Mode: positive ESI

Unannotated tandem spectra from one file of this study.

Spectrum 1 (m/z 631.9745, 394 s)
strong (>30%): 114.092 228.159 341.243 623.471
medium (5-30%): 209.165 322.249 435.332 453.341 565.443 566.425

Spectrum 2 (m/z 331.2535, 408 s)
strong (>30%): 114.092 331.254
medium (5-30%): 69.070 79.055 96.081 209.165 322.249
weak (<5%): 55.055 137.060 274.712

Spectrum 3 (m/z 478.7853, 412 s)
strong (>30%): 89.060 133.086 470.272
medium (5-30%): 99.044 111.044 155.070 177.112 221.138 285.162 478.786

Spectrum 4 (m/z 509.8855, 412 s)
strong (>30%): 114.092 228.159
medium (5-30%): 96.081 209.165 322.249 341.243 435.330 454.325 500.880
weak (<5%): 79.055

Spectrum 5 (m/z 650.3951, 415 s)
strong (>30%): 133.086 641.882
medium (5-30%): 111.044 155.070 177.112 195.123 239.149 283.175 327.201 452.181

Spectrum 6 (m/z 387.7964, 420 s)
strong (>30%): 114.091 387.796
medium (5-30%): 69.070 96.081 209.165 226.191 322.249
weak (<5%): 331.254 341.243 378.790

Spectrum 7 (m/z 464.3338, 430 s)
strong (>30%): 464.333
medium (5-30%): 114.092 398.786 455.329
weak (<5%): 69.070 163.039 226.191 342.245 379.161 407.792

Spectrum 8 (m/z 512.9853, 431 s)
strong (>30%): 133.086 177.112
medium (5-30%): 113.060 195.123 239.149 283.175 327.201 371.228 415.254 507.310

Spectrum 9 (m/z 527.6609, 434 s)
strong (>30%): 133.086 516.310 521.985
medium (5-30%): 113.060 177.112 239.149 283.175 327.201 371.228 415.254

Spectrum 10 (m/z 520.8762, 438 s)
strong (>30%): 114.092 511.871
medium (5-30%): 96.081 133.086 209.165 226.191 341.242 399.287 455.329 464.335

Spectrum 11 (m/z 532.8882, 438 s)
strong (>30%): 114.092 532.889
medium (5-30%): 191.143 209.165 228.159 341.243 509.885 523.883
weak (<5%): 322.249 453.341

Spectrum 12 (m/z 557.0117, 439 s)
strong (>30%): 133.086 540.320 545.995 551.671
medium (5-30%): 177.112 221.138 283.175 327.201 371.228 415.254

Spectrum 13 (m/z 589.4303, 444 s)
strong (>30%): 114.092 228.159
medium (5-30%): 89.060 133.086 209.165 322.249 341.243 453.341 566.427 580.425

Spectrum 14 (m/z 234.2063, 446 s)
strong (>30%): 56.050 57.071 67.055 88.076 93.070 105.070 109.101 186.185
medium (5-30%): 81.070 121.065

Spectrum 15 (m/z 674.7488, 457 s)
strong (>30%): 669.073 674.748
medium (5-30%): 177.112 221.138 415.253
weak (<5%): 283.175 327.201 371.227 459.280 503.305

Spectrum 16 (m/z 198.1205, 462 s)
strong (>30%): 74.097 91.055 105.070 115.964 133.101
medium (5-30%): 55.055 57.935 161.096

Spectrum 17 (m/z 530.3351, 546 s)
strong (>30%): 89.060 121.076 133.086 215.128 512.817 522.323 530.335
medium (5-30%): 177.112 189.112 504.303

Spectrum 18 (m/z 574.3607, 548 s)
strong (>30%): 89.060 121.076 133.086 215.128 421.055 533.884 574.361
medium (5-30%): 313.273 556.843 565.848

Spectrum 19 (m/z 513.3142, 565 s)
strong (>30%): 89.060 229.143 495.796 513.314
medium (5-30%): 99.044 111.044 128.083 133.086 177.112 211.133

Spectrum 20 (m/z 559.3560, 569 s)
strong (>30%): 89.060 133.086 229.143 542.339 559.356
medium (5-30%): 80.055 121.065 177.112 199.125 273.170

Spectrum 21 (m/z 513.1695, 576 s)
strong (>30%): 107.049 121.029
medium (5-30%): 199.075 284.083 297.091 325.085 373.122 378.124 389.117 401.117

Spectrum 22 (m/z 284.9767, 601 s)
strong (>30%): 68.998 94.042 118.041 144.947 200.937
medium (5-30%): 90.047 134.036 163.034 172.942 174.957

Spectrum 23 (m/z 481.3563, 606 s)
strong (>30%): 62.061 339.289 462.342
medium (5-30%): 57.071 74.061 83.086 95.086 155.010 206.102 308.295

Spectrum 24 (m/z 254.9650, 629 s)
strong (>30%): 132.958 191.971 254.965
medium (5-30%): 72.938 83.013 90.948 104.062 131.049 150.969 214.987

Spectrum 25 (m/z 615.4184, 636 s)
strong (>30%): 89.060 323.258 597.900 615.418
medium (5-30%): 95.086 133.086 177.112 221.138 279.232 588.895

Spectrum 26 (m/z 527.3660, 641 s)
strong (>30%): 89.060 133.086 279.232 323.258
medium (5-30%): 81.070 95.086 109.101 177.112 500.843 509.848

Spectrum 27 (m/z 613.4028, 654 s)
strong (>30%): 89.060 323.258 595.884
medium (5-30%): 95.086 111.044 113.060 133.086 177.112 279.232 587.379

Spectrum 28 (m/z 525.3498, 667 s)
strong (>30%): 104.107 184.073 323.258
medium (5-30%): 81.070 87.045 95.086 109.101 125.000 133.086 279.232

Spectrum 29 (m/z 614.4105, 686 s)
strong (>30%): 89.060 325.273 596.892
medium (5-30%): 97.102 111.044 133.086 177.112 307.263 588.388 606.399

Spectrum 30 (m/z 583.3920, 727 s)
strong (>30%): 89.060 133.086 237.079 307.263 565.874 583.391
medium (5-30%): 95.086 109.101 177.112 323.258

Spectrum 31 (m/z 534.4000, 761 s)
strong (>30%): 323.258
medium (5-30%): 69.070 81.070 95.086 133.086 153.127 262.253
weak (<5%): 57.070 109.101 121.101

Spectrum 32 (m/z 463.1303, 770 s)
strong (>30%): 223.064 299.062
medium (5-30%): 73.047 91.058 167.056 265.020 282.051
weak (<5%): 59.050

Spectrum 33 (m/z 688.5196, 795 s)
strong (>30%): 224.063 299.062 356.070 372.102 670.475
medium (5-30%): 177.112 283.048 287.006 430.089
weak (<5%): 503.305

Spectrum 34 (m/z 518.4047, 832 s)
strong (>30%): 67.055 81.070 95.086 133.086
medium (5-30%): 55.055 151.148 168.039

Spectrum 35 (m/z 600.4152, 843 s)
strong (>30%): 95.086 105.070 121.101 157.101 167.107 233.153
medium (5-30%): 133.101 145.101 173.133 221.154

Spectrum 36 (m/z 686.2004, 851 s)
strong (>30%): 73.047 309.279 359.028 430.089
medium (5-30%): 89.060 149.045 221.084 225.043 239.095 285.010

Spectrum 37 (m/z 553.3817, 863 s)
strong (>30%): 309.279 545.371
medium (5-30%): 89.060 97.101 111.044 133.086 177.112
weak (<5%): 125.060 243.122 265.252

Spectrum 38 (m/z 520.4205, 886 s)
strong (>30%): 55.055 69.070 83.086 89.060 93.070 109.101 133.086

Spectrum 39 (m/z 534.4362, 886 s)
strong (>30%): 299.062
medium (5-30%): 73.047 149.045 225.043 281.051 344.976
weak (<5%): 91.058 114.074

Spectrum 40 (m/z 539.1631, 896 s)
strong (>30%): 73.047 149.045 223.064 281.051 283.047 299.062 301.058 417.034 506.106
medium (5-30%): 346.973

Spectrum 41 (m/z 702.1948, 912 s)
strong (>30%): 371.101
medium (5-30%): 73.047 91.058 149.045 223.063 285.009 299.061

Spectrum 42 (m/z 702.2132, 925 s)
strong (>30%): 371.101
medium (5-30%): 73.047 91.058 149.045 223.063 285.009 299.061

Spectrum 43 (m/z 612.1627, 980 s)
strong (>30%): 223.063 299.061 355.070
medium (5-30%): 73.047 281.051
weak (<5%): 91.058 207.032

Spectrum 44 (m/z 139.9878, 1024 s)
strong (>30%): 57.045 66.034 81.045 93.045 98.985 121.040
medium (5-30%): 54.034

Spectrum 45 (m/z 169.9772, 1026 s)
strong (>30%): 55.055 72.045 84.045 89.071 128.951
medium (5-30%): 68.953 146.961

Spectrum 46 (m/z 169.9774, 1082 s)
strong (>30%): 55.935 72.045 84.045 89.071
medium (5-30%): 68.953 114.972
